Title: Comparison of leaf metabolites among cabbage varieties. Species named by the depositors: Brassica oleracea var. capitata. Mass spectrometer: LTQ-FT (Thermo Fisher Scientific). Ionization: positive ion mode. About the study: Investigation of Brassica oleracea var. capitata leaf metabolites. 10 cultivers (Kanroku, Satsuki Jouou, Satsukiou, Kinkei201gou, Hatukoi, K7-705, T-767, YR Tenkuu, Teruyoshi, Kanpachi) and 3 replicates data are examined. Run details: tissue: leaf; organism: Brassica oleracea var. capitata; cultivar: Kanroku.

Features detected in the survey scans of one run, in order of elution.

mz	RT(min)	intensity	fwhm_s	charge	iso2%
223.522	32.72	1.0e4	15	-	-
223.520	32.72	8.8e3	15	-	-
249.206	32.75	2.0e4	32	-	-
811.400	32.75	1.7e4	33	-	-
810.453	32.75	1.2e4	78	-	-
143.118	32.75	7.8e3	28	-	-
493.117	32.78	1.9e4	67	-	-
1020.493	32.78	1.4e4	7	-	-
381.035	32.81	2.9e4	9	-	-
811.440	32.81	6.8e3	34	-	-
382.029	32.84	2.9e4	17	-	-
142.097	32.84	1.1e4	20	-	-
1102.621	32.84	1.0e4	214	-	-
1123.748	32.87	6.3e3	17	-	-
608.268	32.93	1.3e4	13	-	-
377.047	32.93	9.7e3	13	-	-
540.621	32.93	8.0e3	57	-	-
249.206	32.97	1.6e4	11	-	-
1126.687	32.97	9.1e3	29	-	-
726.378	32.97	7.9e3	22	-	-
381.035	33.00	3.2e4	13	-	-
610.273	33.00	1.8e4	24	-	-
810.436	33.03	2.0e4	175	-	-
610.296	33.03	1.4e4	22	-	-
818.396	33.03	7.8e3	19	-	-
834.406	33.06	1.2e4	13	-	-
612.289	33.06	1.1e4	58	-	-
640.285	33.06	7.5e3	31	-	-
315.093	33.09	1.1e4	22	-	-
835.532	33.12	1.6e4	15	-	-
726.506	33.12	1.0e4	60	-	-
541.280	33.18	3.6e4	15	-	-
381.035	33.18	3.6e4	11	-	-
382.029	33.18	2.5e4	47	-	-
611.264	33.18	8.3e3	18	-	-
812.419	33.21	1.5e4	93	-	-
360.150	33.21	8.9e3	13	-	-
380.037	33.24	2.0e4	13	-	-
818.373	33.24	7.9e3	22	-	-
266.232	33.27	4.2e4	26	-	-
249.206	33.27	1.7e4	16	-	-
1101.766	33.27	7.0e3	13	-	-
1146.752	33.30	1.1e4	51	-	-
391.284	33.30	6.9e3	13	-	-
495.114	33.33	2.0e4	151	-	-
198.185	33.33	8.6e3	22	-	-
142.097	33.33	7.8e3	16	-	-
833.517	33.36	9.9e3	13	-	-
811.441	33.39	8.5e3	18	-	-
381.035	33.42	3.5e4	24	-	-
308.000	33.42	2.1e4	16	-	-
315.092	33.46	1.7e4	15	-	-
1102.738	33.46	9.1e3	30	-	-
249.206	33.49	1.7e4	16	-	-
377.048	33.49	7.0e3	11	-	-
379.044	33.49	6.8e3	19	-	-
224.186	33.52	1.2e4	19	-	-
810.954	33.52	1.0e4	95	-	-
608.267	33.55	1.2e4	18	-	-
308.000	33.63	1.8e4	16	-	-
540.927	33.63	1.2e4	67	-	-
316.282	33.66	3.4e4	10	-	-
316.278	33.66	2.9e4	12	-	-
224.185	33.66	2.0e4	17	-	-
1141.657	33.66	1.5e4	61	-	-
381.028	33.66	7.9e3	16	-	-
249.206	33.69	2.0e4	18	-	-
833.518	33.69	1.3e4	23	-	-
142.097	33.69	1.1e4	21	-	-
693.449	33.69	1.0e4	39	-	-
541.281	33.72	3.1e4	47	-	-
381.035	33.72	2.6e4	9	-	-
376.042	33.81	4.9e4	71	1	-
241.074	33.81	1.0e4	16	-	-
819.415	33.81	9.8e3	15	-	-
308.000	33.84	2.2e4	11	-	-
640.286	33.84	9.5e3	33	-	-
381.035	33.87	3.1e4	17	-	-
551.351	33.87	2.9e4	17	2	-
1104.705	33.87	1.3e4	63	-	-
239.211	33.93	7.0e3	20	-	-
812.419	33.96	1.2e4	40	-	-
469.347	33.96	1.1e4	17	-	-
309.997	33.99	1.8e4	62	-	-
613.211	33.99	6.8e3	24	-	-
1118.764	34.02	1.1e4	51	-	-
641.270	34.05	1.6e4	43	-	-
241.074	34.05	1.4e4	35	-	-
198.185	34.05	1.2e4	31	-	-
1146.752	34.05	1.1e4	26	-	-
266.232	34.08	4.4e4	49	-	-
223.525	34.08	1.0e4	20	-	-
727.327	34.08	7.7e3	11	-	-
1126.687	34.11	9.8e3	68	-	-
377.032	34.14	1.5e4	37	-	-
1102.741	34.14	8.1e3	15	-	-
551.351	34.17	3.0e4	13	-	-
540.604	34.17	2.0e4	11	-	-
376.042	34.21	4.9e4	62	-	-
315.093	34.21	1.6e4	22	-	-
1124.612	34.21	8.4e3	11	-	-
378.017	34.21	6.8e3	82	-	-
391.284	34.21	6.1e3	9	-	-
541.281	34.24	3.2e4	15	-	-
376.020	34.24	8.0e3	87	-	-
308.000	34.27	2.1e4	15	-	-
612.289	34.27	1.1e4	35	-	-
236.176	34.27	6.3e3	15	-	-
249.206	34.30	1.7e4	22	-	-
315.093	34.33	1.3e4	18	-	-
811.440	34.36	9.5e3	35	-	-
1119.768	34.36	8.6e3	15	-	-
143.118	34.36	6.6e3	17	-	-
1104.702	34.39	9.1e3	15	-	-
727.329	34.39	8.8e3	36	-	-
579.269	34.39	8.4e3	15	-	-
1495.765	34.42	1.7e4	97	-	-
811.905	34.42	1.7e4	15	-	-
198.185	34.42	1.0e4	11	-	-
266.232	34.45	4.2e4	63	-	-
235.186	34.45	6.9e3	18	-	-
1123.748	34.52	9.1e3	16	-	-
235.173	34.52	6.3e3	28	-	-
249.206	34.55	2.0e4	50	-	-
224.185	34.55	1.5e4	69	-	-
926.468	34.60	2.8e4	11	-	-
640.286	34.60	9.6e3	19	-	-
710.483	34.63	8.3e3	26	-	-
1102.739	34.63	8.1e3	18	-	-
931.429	34.67	2.5e4	9	-	-
308.000	34.67	2.0e4	18	-	-
726.377	34.67	1.0e4	54	-	-
142.097	34.67	9.5e3	38	-	-
380.039	34.70	1.5e4	13	-	-
377.047	34.70	1.0e4	48	-	-
1020.494	34.73	1.9e4	12	-	-
469.339	34.73	8.3e3	64	-	-
315.093	34.76	1.7e4	14	-	-
1119.767	34.76	8.2e3	12	-	-
611.287	34.79	4.8e4	802	-	-
381.035	34.82	3.2e4	21	-	-
228.195	34.84	2.5e4	15	-	-
726.325	34.84	1.6e4	61	-	-
728.366	34.84	1.0e4	30	-	-
318.297	34.87	5.3e4	10	1	-
378.039	34.87	5.3e4	25	-	-
318.293	34.87	3.9e4	10	1	-
693.448	34.87	1.9e4	30	-	-
382.029	34.90	2.7e4	83	-	-
818.914	34.90	1.9e4	12	-	-
609.236	34.90	6.4e3	12	-	-
235.185	34.90	6.3e3	28	-	-
228.196	34.93	3.1e4	14	-	-
1118.763	34.95	1.2e4	23	-	-
707.463	34.95	9.9e3	16	-	-
378.050	34.95	7.4e3	12	-	-
1101.733	34.98	1.5e4	14	-	-
597.326	34.98	1.2e4	34	-	-
223.528	34.98	1.2e4	14	-	-
657.265	34.98	1.2e4	16	-	-
727.329	34.98	7.4e3	9	-	-
579.269	35.05	7.9e3	7	-	-
540.623	35.05	7.1e3	11	-	-
308.000	35.08	1.9e4	43	-	-
632.364	35.11	1.8e4	30	-	-
315.092	35.11	1.7e4	11	-	-
545.943	35.11	1.2e4	37	-	-
469.340	35.11	7.3e3	29	-	-
610.305	35.14	1.2e4	43	-	-
379.043	35.17	1.3e4	47	-	-
818.396	35.17	9.9e3	26	-	-
267.236	35.17	7.7e3	23	-	-
341.250	35.17	6.6e3	9	-	-
811.902	35.20	1.3e4	18	-	-
377.046	35.20	1.1e4	22	-	-
1101.761	35.20	8.9e3	22	-	-
608.267	35.23	1.1e4	30	-	-
241.074	35.26	1.4e4	7	-	-
541.615	35.29	1.8e4	9	-	-
381.035	35.32	3.5e4	26	-	-
223.531	35.32	9.1e3	20	-	-
382.029	35.35	2.4e4	18	-	-
249.206	35.35	2.0e4	13	-	-
376.020	35.35	1.0e4	33	-	-
224.185	35.35	8.3e3	18	-	-
1123.749	35.38	8.4e3	22	-	-
315.093	35.41	2.1e4	28	-	-
812.420	35.41	1.5e4	55	-	-
551.351	35.45	3.5e4	66	-	-
241.074	35.45	7.4e3	18	-	-
811.904	35.48	1.2e4	11	-	-
551.330	35.51	8.6e3	28	-	-
811.877	35.51	7.8e3	28	-	-
382.029	35.54	2.8e4	17	-	-
1495.758	35.54	1.8e4	39	-	-
381.026	35.54	6.8e3	17	-	-
223.528	35.57	1.3e4	13	-	-
612.290	35.57	1.0e4	33	-	-
611.277	35.57	7.2e3	20	-	-
266.232	35.63	3.8e4	24	-	-
609.302	35.63	3.1e4	792	-	-
308.000	35.63	1.7e4	11	-	-
728.365	35.63	1.2e4	29	-	-
198.185	35.63	1.1e4	39	-	-
695.464	35.66	1.7e4	103	-	-
811.439	35.66	8.4e3	37	-	-
609.235	35.66	7.6e3	57	-	-
726.507	35.69	1.8e4	62	-	-
381.035	35.72	3.9e4	7	-	-
142.097	35.72	1.0e4	28	-	-
852.561	35.72	9.7e3	18	-	-
1120.652	35.72	7.9e3	31	-	-
309.997	35.75	1.7e4	18	-	-
315.093	35.78	1.7e4	26	-	-
224.185	35.78	1.2e4	31	-	-
266.233	35.81	3.3e4	9	-	-
810.956	35.81	8.1e3	46	-	-
470.357	35.84	4.0e4	65	-	-
249.206	35.84	1.7e4	26	-	-
608.267	35.84	1.2e4	22	-	-
540.603	35.87	1.3e4	40	-	-
324.207	35.87	7.7e3	15	-	-
235.173	35.91	1.1e4	83	-	-
382.029	35.94	2.2e4	7	-	-
659.363	35.94	2.2e4	7	-	-
710.483	35.94	1.3e4	51	-	-
694.367	35.94	1.3e4	11	-	-
819.413	35.94	1.3e4	13	-	-
389.111	35.94	9.9e3	13	-	-
1124.754	35.94	6.7e3	16	-	-
677.344	35.97	1.8e4	11	-	-
726.380	35.97	8.8e3	24	-	-
249.206	36.00	2.2e4	9	-	-
1104.705	36.00	1.2e4	99	-	-
1126.686	36.00	1.2e4	62	-	-
612.289	36.06	1.0e4	34	-	-
249.206	36.09	2.5e4	13	-	-
834.408	36.09	1.2e4	13	-	-
223.531	36.09	1.1e4	24	-	-
540.939	36.12	1.6e4	20	-	-
1119.768	36.12	7.5e3	11	-	-
640.286	36.12	6.8e3	13	-	-
609.316	36.12	6.4e3	38	-	-
1132.738	36.18	2.1e4	152	1	-
324.207	36.18	1.1e4	18	-	-
551.853	36.21	2.7e4	189	-	-
833.518	36.21	2.0e4	50	-	-
707.463	36.21	1.5e4	23	-	-
379.029	36.21	1.3e4	67	-	-
389.112	36.24	9.1e3	11	-	-
1119.649	36.27	1.4e4	155	-	-
224.185	36.30	1.6e4	18	-	-
223.532	36.30	1.1e4	26	-	-
235.186	36.33	9.3e3	23	-	-
267.236	36.36	2.1e4	10	-	-
327.271	36.36	8.5e3	19	-	-
381.035	36.39	3.6e4	48	-	-
418.221	36.39	2.4e4	7	-	-
834.410	36.39	8.8e3	6	-	-
285.133	36.41	2.0e4	8	-	-
376.021	36.41	9.4e3	35	-	-
432.238	36.44	3.4e4	11	-	-
762.174	36.44	1.6e4	11	-	-
224.185	36.44	1.3e4	11	-	-
554.175	36.44	1.1e4	17	-	-
376.042	36.47	5.0e4	71	-	-
766.204	36.47	4.1e4	11	-	-
418.222	36.47	3.9e4	9	-	-
811.310	36.47	3.0e4	14	-	-
271.188	36.47	2.1e4	21	-	-
665.494	36.47	1.8e4	41	-	-
818.913	36.47	1.8e4	10	-	-
280.248	36.47	1.6e4	6	-	-
1141.655	36.47	1.5e4	38	-	-
404.202	36.49	4.5e4	13	-	-
790.340	36.49	3.2e4	8	1	-
404.212	36.49	2.9e4	10	-	-
764.170	36.49	9.4e3	10	-	-
266.231	36.52	5.3e4	19	-	-
266.228	36.52	2.9e4	18	-	-
409.162	36.52	1.8e4	11	-	-
762.196	36.55	2.1e4	9	-	-
504.243	36.55	1.6e4	6	-	-
253.076	36.57	3.6e4	14	-	-
818.411	36.60	2.6e4	16	-	-
541.280	36.62	3.9e4	31	-	-
1126.685	36.62	2.7e4	16	-	-
249.204	36.62	2.1e4	32	-	-
726.344	36.62	1.5e4	11	-	-
1495.752	36.65	5.0e4	11	-	-
382.029	36.65	3.4e4	47	-	-
380.022	36.65	3.0e4	601	-	-
726.326	36.65	2.4e4	19	-	-
309.997	36.65	2.3e4	41	-	-
1123.716	36.65	2.1e4	63	-	-
610.273	36.70	2.0e4	24	-	-
607.264	36.76	3.6e4	58	-	-
625.275	36.76	2.7e4	92	-	-
1124.601	36.76	2.0e4	45	-	-
541.281	36.84	3.4e4	16	-	-
308.000	36.89	1.8e4	6	-	-
540.604	36.89	1.2e4	9	-	-
309.997	36.94	1.9e4	31	-	-
518.307	36.94	1.4e4	6	-	-
249.206	36.96	2.1e4	24	-	-
1102.620	36.96	1.2e4	42	-	-
381.035	37.02	3.2e4	13	-	-
1118.654	37.02	1.8e4	13	-	-
609.291	37.04	5.1e4	891	-	-
315.093	37.04	1.5e4	23	-	-
609.233	37.04	9.7e3	41	-	-
469.339	37.07	1.1e4	29	-	-
850.544	37.07	1.0e4	49	-	-
541.263	37.07	8.7e3	10	-	-
1119.768	37.07	8.4e3	11	-	-
551.351	37.10	3.3e4	15	-	-
811.401	37.10	2.3e4	36	-	-
383.367	37.10	1.1e4	15	-	-
224.186	37.10	1.0e4	27	-	-
611.263	37.10	6.5e3	7	-	-
382.029	37.13	2.6e4	16	-	-
308.000	37.15	1.9e4	22	-	-
223.533	37.15	1.3e4	10	-	-
834.521	37.15	1.1e4	22	-	-
810.436	37.18	1.5e4	44	-	-
266.227	37.18	8.7e3	22	-	-
671.464	37.18	6.8e3	10	-	-
476.277	37.21	4.4e4	12	1	-
381.026	37.21	6.6e3	15	-	-
610.211	37.24	1.1e4	137	-	-
1139.575	37.24	8.7e3	8	-	-
315.093	37.32	1.5e4	21	-	-
382.029	37.36	2.8e4	28	-	-
1125.601	37.36	9.1e3	36	-	-
1119.767	37.36	7.9e3	23	-	-
1124.753	37.36	7.4e3	34	-	-
480.157	37.39	8.0e3	16	-	-
387.180	37.42	1.3e4	11	-	-
852.560	37.42	1.2e4	30	-	-
728.366	37.42	1.1e4	68	-	-
726.345	37.42	1.1e4	28	-	-
541.281	37.45	3.2e4	31	-	-
266.228	37.45	8.5e3	38	-	-
376.042	37.48	4.9e4	18	-	-
1146.755	37.48	9.6e3	14	-	-
383.367	37.53	6.6e3	19	-	-
609.315	37.56	6.1e3	11	-	-
389.111	37.59	1.5e4	39	-	-
727.510	37.59	1.2e4	18	-	-
726.377	37.59	1.1e4	45	-	-
469.339	37.59	1.0e4	38	-	-
1118.791	37.59	7.5e3	21	-	-
249.206	37.62	2.3e4	34	-	-
818.914	37.62	2.0e4	82	-	-
343.266	37.65	1.0e4	12	-	-
780.554	37.65	1.0e4	49	-	-
345.282	37.68	1.5e4	16	-	-
469.362	37.68	9.7e3	14	-	-
309.997	37.71	1.8e4	30	-	-
308.000	37.71	1.7e4	30	-	-
376.043	37.74	5.2e4	15	-	-
382.029	37.77	2.9e4	26	-	-
610.296	37.77	1.4e4	14	-	-
1104.705	37.77	1.3e4	66	-	-
405.196	37.77	1.2e4	13	-	-
610.305	37.77	1.1e4	111	-	-
1120.646	37.77	8.6e3	16	-	-
359.261	37.77	8.2e3	9	-	-
324.207	37.77	6.8e3	20	-	-
381.035	37.80	3.6e4	25	-	-
611.262	37.80	1.1e4	36	-	-
551.351	37.83	2.9e4	38	-	-
315.093	37.83	1.3e4	22	-	-
480.157	37.89	1.0e4	44	-	-
540.604	37.89	9.5e3	16	-	-
540.622	37.89	7.7e3	16	3	-
382.038	37.89	6.8e3	11	-	-
599.409	37.92	1.4e4	16	-	-
309.997	37.95	1.9e4	18	-	-
311.995	37.95	1.1e4	18	-	-
327.271	37.95	9.4e3	15	-	-
852.560	38.02	1.1e4	35	-	-
223.535	38.02	1.1e4	13	-	-
1218.775	38.02	9.8e3	35	-	-
1123.749	38.02	8.0e3	11	-	-
727.380	38.02	6.1e3	20	-	-
308.000	38.08	2.3e4	31	-	-
315.093	38.08	1.3e4	11	-	-
224.185	38.08	1.2e4	49	-	-
724.491	38.11	8.0e3	20	-	-
223.528	38.14	1.1e4	18	-	-
834.521	38.14	9.7e3	24	-	-
267.236	38.14	8.3e3	9	-	-
1126.688	38.17	1.7e4	42	-	-
249.206	38.20	1.7e4	31	-	-
309.997	38.23	1.9e4	20	-	-
359.261	38.23	9.5e3	27	-	-
712.491	38.23	6.3e3	18	-	-
266.232	38.26	4.5e4	18	-	-
382.029	38.26	2.6e4	31	-	-
